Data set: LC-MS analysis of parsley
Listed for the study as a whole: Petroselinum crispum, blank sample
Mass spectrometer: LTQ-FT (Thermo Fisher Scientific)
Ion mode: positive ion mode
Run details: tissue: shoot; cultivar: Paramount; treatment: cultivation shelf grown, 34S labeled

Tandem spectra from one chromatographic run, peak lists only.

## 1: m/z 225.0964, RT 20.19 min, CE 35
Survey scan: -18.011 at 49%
147.0879 = 5%
163.0636 = 5%
165.0568 = 15%
179.0118 = 16%
181.1218 = 4%
183.0798 = 6%
189.0141 = 16%
197.1296 = 11%
207.0402 = 100%
208.1546 = 12%
209.0190 = 32%

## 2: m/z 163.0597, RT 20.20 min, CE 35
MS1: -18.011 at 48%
116.9300 = 100%
126.9562 = 6%
134.8968 = 15%
144.9735 = 17%

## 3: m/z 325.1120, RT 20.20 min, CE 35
268.1767 = 100%
269.2969 = 17%

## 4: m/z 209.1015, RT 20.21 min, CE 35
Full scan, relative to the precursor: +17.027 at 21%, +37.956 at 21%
135.0762 = 6%
147.0165 = 5%
149.1553 = 10%
153.1073 = 7%
162.9792 = 39%
165.0898 = 6%
167.0640 = 23%
173.0926 = 4%
177.1763 = 4%
181.0224 = 26%
191.1412 = 100%
193.0758 = 6%

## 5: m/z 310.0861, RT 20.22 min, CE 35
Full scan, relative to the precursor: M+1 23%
163.9105 = 24%
180.9615 = 100%
235.0494 = 15%
292.0858 = 7%

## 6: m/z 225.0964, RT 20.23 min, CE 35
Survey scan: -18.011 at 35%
120.9492 = 9%
146.9848 = 5%
162.9705 = 7%
164.9208 = 46%
166.0219 = 6%
179.1630 = 13%
183.0855 = 6%
189.0266 = 14%
195.1123 = 4%
197.0775 = 19%
206.9378 = 100%
208.0533 = 10%
208.9854 = 41%

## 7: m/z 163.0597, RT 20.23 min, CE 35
116.9378 = 100%
127.0001 = 5%
134.9164 = 23%
144.9736 = 22%

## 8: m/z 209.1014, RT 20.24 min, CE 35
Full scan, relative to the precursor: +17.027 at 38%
121.0520 = 5%
134.8848 = 9%
139.0065 = 5%
149.0506 = 7%
153.0432 = 5%
162.9740 = 27%
165.1326 = 7%
167.0550 = 20%
181.0773 = 29%
191.0429 = 100%
192.9428 = 8%

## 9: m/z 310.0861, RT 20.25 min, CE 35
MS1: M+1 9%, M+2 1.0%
163.9703 = 25%
180.9835 = 100%
235.1135 = 14%
292.0663 = 5%

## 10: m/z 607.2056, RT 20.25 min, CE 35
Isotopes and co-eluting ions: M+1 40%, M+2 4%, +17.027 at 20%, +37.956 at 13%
185.0670 = 17%
244.2862 = 8%
284.9516 = 100%
293.2635 = 7%
313.1047 = 9%
313.8986 = 5%
321.2523 = 8%
322.9546 = 13%
325.2070 = 18%
364.1961 = 14%
369.8967 = 6%
381.0742 = 11%
384.1381 = 17%
397.0234 = 15%
404.9419 = 10%
421.0599 = 8%
442.4305 = 6%
444.0300 = 11%
457.1783 = 20%
467.1876 = 8%
471.2103 = 9%
474.6854 = 84%
475.3644 = 6%
492.2046 = 10%
494.2174 = 10%
499.2189 = 9%
532.1111 = 5%
533.8373 = 8%
552.6703 = 9%
559.1908 = 9%
570.4177 = 10%
571.5849 = 7%
572.4079 = 22%
588.2441 = 17%
589.2421 = 34%
597.8178 = 8%

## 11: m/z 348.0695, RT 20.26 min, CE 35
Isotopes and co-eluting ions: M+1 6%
118.9237 = 6%
135.9650 = 100%

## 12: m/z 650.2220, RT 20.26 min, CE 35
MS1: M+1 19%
262.1425 = 28%
284.9506 = 19%
302.1348 = 22%
329.2782 = 17%
332.3227 = 28%
341.3635 = 15%
352.2250 = 64%
363.7287 = 62%
369.3345 = 30%
373.2092 = 16%
401.1500 = 27%
412.3351 = 54%
428.9382 = 33%
434.3194 = 42%
435.2023 = 86%
457.7083 = 9%
467.3329 = 96%
474.3606 = 23%
495.4476 = 63%
497.7646 = 20%
502.2843 = 41%
503.4484 = 17%
504.2516 = 12%
516.9822 = 12%
518.4520 = 50%
520.5334 = 45%
578.5676 = 11%
586.9720 = 18%
587.6899 = 40%
593.5334 = 18%
613.9833 = 44%
615.3195 = 41%
621.4557 = 57%
631.3956 = 84%
632.3441 = 100%
633.1011 = 18%

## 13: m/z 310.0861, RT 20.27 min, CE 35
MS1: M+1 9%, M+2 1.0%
163.9268 = 23%
181.0394 = 100%
235.0862 = 15%
292.0849 = 7%

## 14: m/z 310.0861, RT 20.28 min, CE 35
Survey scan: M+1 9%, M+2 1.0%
163.9325 = 25%
164.9665 = 23%
180.9881 = 94%
181.9846 = 100%
234.9985 = 8%
236.0654 = 24%
293.1021 = 11%

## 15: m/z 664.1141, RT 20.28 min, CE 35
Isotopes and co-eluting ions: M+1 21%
232.0127 = 6%
524.0826 = 98%
542.0580 = 100%

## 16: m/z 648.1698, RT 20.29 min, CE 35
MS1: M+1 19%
277.2484 = 11%
301.9055 = 59%
310.1088 = 47%
346.2356 = 14%
352.1264 = 23%
358.4214 = 16%
377.1791 = 14%
389.1248 = 20%
409.3294 = 16%
426.0626 = 51%
434.2915 = 94%
439.0898 = 21%
439.7590 = 25%
443.3981 = 25%
450.5256 = 13%
455.1619 = 56%
456.1866 = 35%
457.1932 = 40%
464.2446 = 32%
475.4977 = 35%
482.0340 = 14%
484.1663 = 39%
494.3384 = 14%
495.1552 = 22%
497.3278 = 18%
502.2515 = 36%
515.1475 = 15%
515.9673 = 48%
519.3011 = 13%
526.4448 = 15%
531.5745 = 66%
586.8350 = 28%
604.1165 = 15%
610.9543 = 20%
629.5080 = 40%
630.3010 = 100%

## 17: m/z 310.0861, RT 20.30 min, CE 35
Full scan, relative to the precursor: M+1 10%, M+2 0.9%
163.9452 = 24%
180.9617 = 100%
235.0932 = 16%
292.1038 = 6%

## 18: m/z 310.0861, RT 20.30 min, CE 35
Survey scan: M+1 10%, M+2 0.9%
163.9468 = 27%
164.9509 = 26%
180.9991 = 97%
181.9935 = 100%
235.1305 = 9%
236.0573 = 29%
293.0979 = 15%
294.2074 = 4%

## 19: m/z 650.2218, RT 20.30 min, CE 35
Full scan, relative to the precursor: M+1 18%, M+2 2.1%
190.9987 = 6%
230.0794 = 14%
244.2993 = 4%
302.2410 = 7%
310.2767 = 32%
351.1605 = 26%
363.0219 = 8%
368.0970 = 8%
370.0042 = 17%
389.2532 = 13%
413.1801 = 54%
435.3626 = 23%
440.3619 = 16%
447.4079 = 15%
449.4888 = 26%
458.1056 = 9%
461.3979 = 9%
496.5374 = 6%
503.1077 = 7%
521.1403 = 44%
545.2276 = 19%
560.4102 = 16%
566.2818 = 7%
568.7553 = 25%
613.7430 = 11%
631.5587 = 100%
632.4325 = 76%

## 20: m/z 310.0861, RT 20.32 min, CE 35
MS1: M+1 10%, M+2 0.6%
163.9818 = 24%
180.9391 = 100%
235.0992 = 16%
292.1977 = 6%

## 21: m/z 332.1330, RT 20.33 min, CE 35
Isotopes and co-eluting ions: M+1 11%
152.0744 = 7%
170.0599 = 8%
314.1570 = 100%

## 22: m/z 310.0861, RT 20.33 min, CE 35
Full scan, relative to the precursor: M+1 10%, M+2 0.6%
163.9864 = 29%
164.9428 = 22%
180.9952 = 94%
181.9890 = 100%
235.0084 = 8%
236.0864 = 24%
293.0996 = 13%

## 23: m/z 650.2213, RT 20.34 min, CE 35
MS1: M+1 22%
217.0798 = 8%
303.1534 = 40%
305.0281 = 76%
306.2201 = 10%
331.2415 = 17%
338.2150 = 8%
351.1376 = 100%
410.0944 = 28%
411.0106 = 5%
415.2608 = 6%
423.2988 = 37%
429.7988 = 11%
441.0496 = 19%
442.0553 = 48%
457.1970 = 12%
458.1385 = 39%
470.1029 = 8%
483.3655 = 6%
487.2219 = 37%
498.5871 = 10%
501.2120 = 19%
503.2703 = 26%
513.8908 = 14%
518.0546 = 30%
533.7938 = 14%
548.0166 = 57%
549.5714 = 5%
578.3146 = 26%
589.4614 = 19%
595.0571 = 13%
606.7071 = 39%
614.6700 = 43%
631.4852 = 55%
632.2270 = 67%

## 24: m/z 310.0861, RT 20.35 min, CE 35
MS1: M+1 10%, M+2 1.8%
164.0049 = 26%
180.9598 = 100%
235.0687 = 16%
292.0674 = 6%

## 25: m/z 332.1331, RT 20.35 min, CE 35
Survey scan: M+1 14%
151.9888 = 7%
170.0022 = 9%
314.1734 = 100%

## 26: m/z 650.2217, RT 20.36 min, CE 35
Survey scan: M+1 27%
203.0446 = 28%
307.2933 = 8%
310.0536 = 9%
340.9770 = 9%
351.3873 = 56%
352.1944 = 17%
378.3423 = 5%
380.1900 = 5%
385.3313 = 15%
395.1392 = 25%
399.2958 = 13%
440.9852 = 13%
441.8681 = 80%
446.0122 = 11%
458.2736 = 53%
468.8719 = 20%
469.9298 = 20%
474.0054 = 14%
487.0313 = 9%
500.4270 = 18%
516.4588 = 8%
587.6108 = 15%
591.3554 = 12%
613.5862 = 12%
631.9356 = 100%
632.8492 = 13%

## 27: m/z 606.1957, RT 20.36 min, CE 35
223.0455 = 52%
232.8296 = 26%
290.8504 = 36%
305.1868 = 32%
308.1120 = 22%
309.2039 = 81%
324.7975 = 33%
332.1042 = 54%
341.9388 = 31%
358.3043 = 76%
362.3493 = 10%
424.1884 = 54%
430.3245 = 57%
455.2783 = 48%
473.5453 = 77%
474.2149 = 26%
505.3757 = 28%
516.0958 = 23%
547.3525 = 73%
570.5981 = 95%
571.4959 = 21%
578.7309 = 65%
588.3840 = 47%
591.1093 = 35%
596.4180 = 100%

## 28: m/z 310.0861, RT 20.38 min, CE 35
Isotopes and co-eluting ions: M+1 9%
164.0134 = 26%
180.9993 = 100%
235.0179 = 17%
292.1784 = 7%

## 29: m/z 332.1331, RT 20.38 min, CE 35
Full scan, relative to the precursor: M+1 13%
152.0783 = 7%
170.0023 = 8%
314.1585 = 100%

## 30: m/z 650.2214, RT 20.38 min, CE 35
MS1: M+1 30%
287.2706 = 13%
299.0449 = 13%
316.2731 = 13%
336.1725 = 8%
351.2389 = 6%
353.3531 = 25%
379.6761 = 38%
386.1186 = 13%
390.0545 = 10%
397.4329 = 16%
434.0978 = 8%
439.0657 = 14%
439.8083 = 20%
442.2013 = 92%
451.0859 = 18%
457.2302 = 8%
458.1760 = 13%
460.0466 = 10%
470.2316 = 28%
472.1051 = 11%
513.2886 = 45%
527.2642 = 13%
531.4313 = 13%
561.0893 = 24%
573.2046 = 100%
588.2566 = 36%
604.3077 = 10%
617.6536 = 12%
632.4660 = 39%

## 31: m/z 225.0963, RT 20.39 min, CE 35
147.0041 = 7%
165.1087 = 10%
179.1897 = 13%
180.9823 = 7%
183.1393 = 5%
189.1141 = 12%
197.1610 = 14%
207.0065 = 100%
208.0202 = 15%
208.9924 = 16%
219.1766 = 8%

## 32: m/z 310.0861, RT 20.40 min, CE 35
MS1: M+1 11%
163.9439 = 24%
180.9667 = 100%
235.0827 = 17%
292.0795 = 6%

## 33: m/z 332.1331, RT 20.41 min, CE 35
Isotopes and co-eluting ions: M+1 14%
152.0408 = 7%
170.1074 = 9%
314.1703 = 100%

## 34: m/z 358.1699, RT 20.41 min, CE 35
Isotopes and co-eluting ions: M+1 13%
114.9921 = 6%
208.8435 = 13%
229.0992 = 6%
258.0902 = 5%
258.8333 = 33%
294.8687 = 100%

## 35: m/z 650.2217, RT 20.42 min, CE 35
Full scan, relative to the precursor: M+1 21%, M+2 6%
265.1001 = 9%
271.0868 = 34%
323.1284 = 23%
351.2134 = 43%
422.0230 = 18%
426.0757 = 10%
438.0396 = 17%
441.9592 = 100%
487.0348 = 17%
518.3023 = 27%
559.4119 = 10%
567.1762 = 27%
603.6519 = 59%
615.1369 = 13%
631.4308 = 98%
632.2154 = 20%

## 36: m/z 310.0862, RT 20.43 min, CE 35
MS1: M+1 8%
163.9908 = 25%
180.9536 = 100%
235.0759 = 14%
292.2307 = 5%

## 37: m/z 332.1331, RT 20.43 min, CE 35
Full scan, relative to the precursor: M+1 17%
152.0001 = 7%
170.0426 = 8%
314.1499 = 100%

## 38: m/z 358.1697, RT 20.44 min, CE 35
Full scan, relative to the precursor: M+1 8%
114.8665 = 8%
208.7863 = 14%
229.1697 = 4%
258.1813 = 12%
258.9649 = 35%
294.3365 = 22%
294.9838 = 100%
339.2780 = 7%

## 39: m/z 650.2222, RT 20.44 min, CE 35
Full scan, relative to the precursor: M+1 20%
302.1298 = 8%
310.1006 = 100%
359.3476 = 36%
386.3144 = 18%
396.4839 = 28%
416.0372 = 24%
428.4392 = 19%
442.0454 = 12%
446.8174 = 27%
457.8904 = 17%
468.1209 = 22%
521.6672 = 14%
567.2849 = 30%
569.9039 = 13%
575.4296 = 12%
589.4642 = 20%
606.2248 = 32%
631.5599 = 9%
633.4623 = 12%

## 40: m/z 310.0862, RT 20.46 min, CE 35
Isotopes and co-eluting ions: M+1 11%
164.0105 = 26%
180.9812 = 100%
235.0201 = 17%
292.0798 = 6%
